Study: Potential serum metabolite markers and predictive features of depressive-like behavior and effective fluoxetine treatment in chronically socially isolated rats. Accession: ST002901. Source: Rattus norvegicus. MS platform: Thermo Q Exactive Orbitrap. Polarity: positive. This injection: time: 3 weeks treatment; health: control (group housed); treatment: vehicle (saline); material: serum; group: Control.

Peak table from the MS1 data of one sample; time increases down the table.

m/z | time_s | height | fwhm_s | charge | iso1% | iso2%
102.0661 | 400 | 1.1e6 | 87 | - | - | -
463.1654 | 400 | 7.4e5 | 13 | 1 | 26 | 40
116.0620 | 400 | 7.1e5 | 20 | 1 | 12 | -
241.0762 | 400 | 6.6e5 | 16 | - | - | -
179.0256 | 400 | 6.6e5 | 16 | - | - | -
241.0989 | 400 | 6.5e5 | 13 | 1 | 14 | -
166.0530 | 400 | 5.0e5 | 13 | - | - | -
224.0949 | 400 | 4.8e5 | 13 | - | - | -
200.1643 | 400 | 4.8e5 | 26 | 1 | 9 | -
64.0159 | 400 | 3.5e5 | 73 | - | - | -
213.1230 | 400 | 3.5e5 | 17 | - | - | -
242.0624 | 400 | 3.0e5 | 16 | - | - | -
105.0422 | 400 | 2.8e5 | 97 | - | - | -
423.1344 | 400 | 2.6e5 | 13 | - | - | -
243.0730 | 400 | 2.6e5 | 16 | - | - | -
149.0150 | 400 | 2.3e5 | 16 | - | - | -
188.1279 | 400 | 2.1e5 | 30 | - | - | -
127.0388 | 400 | 2.1e5 | 23 | - | - | -
169.0644 | 400 | 1.9e5 | 20 | - | - | -
542.1418 | 400 | 1.8e5 | 20 | - | - | -
156.0806 | 400 | 1.7e5 | 16 | - | - | -
321.1264 | 400 | 1.5e5 | 13 | - | - | -
194.0730 | 400 | 1.2e5 | 16 | - | - | -
167.0620 | 400 | 1.1e5 | 16 | - | - | -
240.1055 | 400 | 9.8e4 | 33 | - | - | -
206.0543 | 400 | 9.3e4 | 13 | - | - | -
131.0854 | 400 | 8.7e4 | 30 | - | - | -
140.0260 | 400 | 8.4e4 | 16 | - | - | -
164.0200 | 400 | 8.4e4 | 13 | - | - | -
144.0568 | 400 | 7.1e4 | 16 | - | - | -
240.1218 | 400 | 6.8e4 | 16 | - | - | -
248.0645 | 400 | 6.7e4 | 34 | - | - | -
60.2695 | 400 | 6.5e4 | 13 | - | - | -
152.0618 | 400 | 6.5e4 | 13 | - | - | -
240.1790 | 400 | 6.3e4 | 16 | - | - | -
187.0306 | 400 | 5.1e4 | 27 | - | - | -
141.0655 | 400 | 4.6e4 | 33 | - | - | -
226.0117 | 400 | 4.0e4 | 56 | - | - | -
140.0699 | 400 | 3.9e4 | 27 | - | - | -
182.0090 | 400 | 3.8e4 | 94 | - | - | -
